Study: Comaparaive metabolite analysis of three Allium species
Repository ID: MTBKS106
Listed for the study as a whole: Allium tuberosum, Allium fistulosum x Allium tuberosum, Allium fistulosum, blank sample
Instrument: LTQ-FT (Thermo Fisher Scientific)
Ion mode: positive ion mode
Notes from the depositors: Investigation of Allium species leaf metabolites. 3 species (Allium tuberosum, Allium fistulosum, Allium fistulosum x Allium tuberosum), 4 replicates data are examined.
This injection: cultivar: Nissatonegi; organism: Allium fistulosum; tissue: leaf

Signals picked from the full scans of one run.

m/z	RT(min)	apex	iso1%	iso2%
810.480	6.05	1.2e4	-	-
1119.730	6.07	1.4e4	-	-
311.001	6.09	7.8e4	-	-
265.954	6.09	7.2e4	-	-
1080.220	6.09	1.1e4	-	-
609.220	6.09	1.1e4	-	-
1103.672	6.09	9.9e3	-	-
1101.668	6.14	6.2e4	-	-
487.165	6.20	2.7e4	-	-
298.062	6.22	7.1e4	-	-
594.108	6.22	6.6e4	-	-
253.086	6.22	1.6e4	-	-
388.093	6.25	6.9e4	41	-
478.125	6.25	5.2e4	-	-
249.206	6.25	4.4e4	-	-
462.181	6.28	4.6e4	-	-
548.103	6.28	2.5e4	-	-
353.084	6.31	2.6e4	-	-
400.030	6.31	2.3e4	-	-
609.258	6.34	1.9e4	-	-
228.543	6.34	1.6e4	-	-
322.022	6.36	3.3e4	-	-
611.167	6.36	2.6e4	-	-
207.159	6.36	2.1e4	-	-
321.014	6.36	2.0e4	-	-
538.148	6.36	1.8e4	-	-
612.208	6.39	2.0e4	-	-
539.146	6.39	1.3e4	-	-
219.080	6.42	6.6e4	-	-
412.053	6.42	4.1e4	-	-
198.185	6.42	1.4e4	-	-
285.118	6.45	4.5e4	-	-
832.293	6.48	4.9e4	-	-
576.098	6.48	3.8e4	-	-
875.271	6.52	3.4e4	-	-
360.141	6.52	1.8e4	-	-
324.207	6.52	1.5e4	-	-
1065.312	6.55	4.1e4	-	-
487.166	6.55	3.7e4	-	-
287.222	6.55	1.5e4	-	-
847.293	6.58	6.5e4	-	-
1174.408	6.58	2.2e4	-	-
1053.812	6.61	8.0e4	-	-
882.753	6.61	7.1e4	-	-
1224.872	6.61	5.8e4	-	-
1054.789	6.61	4.6e4	-	-
255.098	6.61	4.4e4	-	-
266.232	6.61	4.3e4	-	-
195.088	6.61	3.2e4	-	-
711.202	6.61	3.0e4	102	-
709.198	6.61	2.9e4	-	-
736.156	6.61	2.2e4	-	-
442.040	6.64	6.5e4	-	-
609.290	6.64	4.1e4	-	-
704.213	6.64	2.8e4	-	-
951.397	6.64	2.5e4	-	-
391.108	6.64	1.8e4	-	-
883.299	6.64	1.6e4	-	-
463.117	6.64	1.3e4	-	-
224.186	6.64	1.3e4	-	-
443.048	6.68	5.9e4	-	-
981.472	6.68	2.9e4	118	-
241.074	6.71	3.1e4	-	-
810.398	6.71	2.4e4	-	-
360.156	6.74	2.0e4	-	-
389.112	6.76	7.3e4	38	-
308.006	6.76	5.9e4	-	-
508.188	6.76	5.4e4	-	-
554.176	6.76	3.7e4	45	-
582.207	6.76	3.3e4	-	-
434.169	6.76	2.5e4	-	-
265.972	6.79	7.6e4	-	-
306.998	6.79	6.8e4	17	-
540.946	6.79	2.7e4	-	-
609.300	6.79	1.8e4	-	-
330.139	6.79	1.8e4	-	-
315.093	6.82	5.6e4	-	-
311.977	6.82	4.6e4	-	-
242.087	6.82	3.2e4	-	-
465.127	6.82	2.3e4	-	-
381.035	6.82	2.2e4	-	-
371.999	6.82	1.6e4	-	-
378.026	6.82	1.2e4	-	-
378.028	6.82	1.1e4	-	-
1101.695	6.85	5.5e4	-	-
382.043	6.85	4.3e4	-	-
294.264	6.85	3.3e4	-	-
195.088	6.85	2.7e4	-	-
340.009	6.85	2.3e4	-	-
1119.724	6.85	1.8e4	-	-
1146.750	6.85	1.8e4	83	-
610.295	6.85	1.7e4	-	-
656.225	6.85	1.7e4	-	-
236.164	6.85	1.2e4	-	-
349.033	6.89	5.9e4	-	-
811.919	6.89	2.7e4	-	-
556.172	6.89	1.3e4	-	-
445.119	6.89	9.8e3	-	-
406.138	6.92	4.1e4	-	-
224.012	6.92	3.7e4	-	-
610.211	6.92	1.7e4	-	-
182.985	6.92	1.6e4	-	-
1118.722	6.95	3.7e4	-	-
332.119	6.95	2.7e4	-	-
810.370	6.95	1.8e4	99	-
195.088	6.98	3.5e4	-	-
380.026	7.06	6.3e4	-	-
628.194	7.06	3.2e4	-	-
366.284	7.09	7.4e4	-	-
275.980	7.12	6.9e4	-	-
322.969	7.12	3.6e4	-	-
464.129	7.12	3.5e4	-	-
537.149	7.17	7.0e4	-	-
249.206	7.17	6.1e4	-	-
224.011	7.20	4.2e4	-	-
268.104	7.20	2.5e4	-	-
241.074	7.20	2.1e4	-	-
275.980	7.23	7.2e4	-	-
508.188	7.23	2.9e4	-	-
376.028	7.23	1.7e4	-	-
810.934	7.23	1.2e4	-	-
463.116	7.25	1.1e4	-	-
315.093	7.28	4.2e4	-	-
611.167	7.28	2.6e4	-	-
275.980	7.31	3.8e4	-	-
115.087	7.31	1.6e4	-	-
207.159	7.31	1.4e4	-	-
603.592	7.31	1.4e4	-	-
612.207	7.34	1.7e4	-	-
582.206	7.37	2.7e4	-	-
198.185	7.37	1.8e4	-	-
182.985	7.37	1.8e4	-	-
610.210	7.37	1.6e4	-	-
215.011	7.37	1.6e4	-	-
235.176	7.37	1.3e4	-	-
224.012	7.40	4.5e4	-	-
390.111	7.40	2.4e4	-	-
656.225	7.43	1.7e4	-	-
178.053	7.46	1.6e4	-	-
391.284	7.50	2.5e4	-	-
1118.719	7.55	4.1e4	-	-
481.159	7.55	1.8e4	-	-
811.917	7.58	3.9e4	-	-
609.258	7.61	3.9e4	-	-
469.353	7.61	2.3e4	-	-
266.232	7.64	6.3e4	-	-
195.087	7.64	3.3e4	-	-
482.153	7.64	2.1e4	-	-
609.290	7.67	4.6e4	-	-
406.138	7.67	4.3e4	-	-
628.194	7.67	3.4e4	44	-
265.006	7.67	1.3e4	-	-
609.309	7.70	9.4e3	-	-
410.038	7.76	6.2e4	-	-
378.026	7.76	1.4e4	-	-
236.164	7.76	1.2e4	-	-
376.032	7.76	1.2e4	-	-
480.157	7.79	8.2e4	-	-
554.175	7.79	4.8e4	-	-
249.206	7.79	4.3e4	-	-
377.041	7.79	3.2e4	-	-
224.186	7.79	2.2e4	-	-
267.236	7.79	1.4e4	-	-
812.419	7.82	1.8e4	-	-
407.138	7.82	1.5e4	-	-
630.189	7.82	1.1e4	-	-
294.264	7.88	2.9e4	-	-
229.974	7.88	2.1e4	-	-
603.593	7.88	1.8e4	-	-
434.169	7.88	1.1e4	-	-
555.174	7.91	1.7e4	-	-
540.612	7.94	2.3e4	-	-
275.980	7.97	3.9e4	-	-
195.088	7.97	3.3e4	-	-
481.156	7.97	2.3e4	-	-
380.033	8.00	5.9e4	-	-
332.119	8.00	3.0e4	-	-
250.209	8.00	9.7e3	-	-
274.006	8.03	3.2e4	-	-
236.164	8.03	1.4e4	-	-
224.186	8.06	1.9e4	-	-
630.191	8.06	1.2e4	-	-
463.136	8.06	1.0e4	-	-
224.012	8.09	2.5e4	-	-
539.146	8.09	1.4e4	-	-
320.996	8.09	9.7e3	-	-
249.207	8.15	4.3e4	-	-
538.148	8.15	2.0e4	-	-
266.232	8.18	4.7e4	-	-
224.012	8.18	2.9e4	-	-
178.053	8.21	1.1e4	-	-
612.166	8.24	1.1e4	-	-
818.412	8.24	1.0e4	-	-
1120.728	8.27	9.4e3	-	-
556.172	8.30	1.9e4	-	-
252.217	8.30	1.1e4	-	-
198.185	8.33	1.5e4	-	-
464.135	8.33	1.1e4	-	-
376.042	8.36	2.0e4	-	-
481.161	8.36	1.0e4	-	-
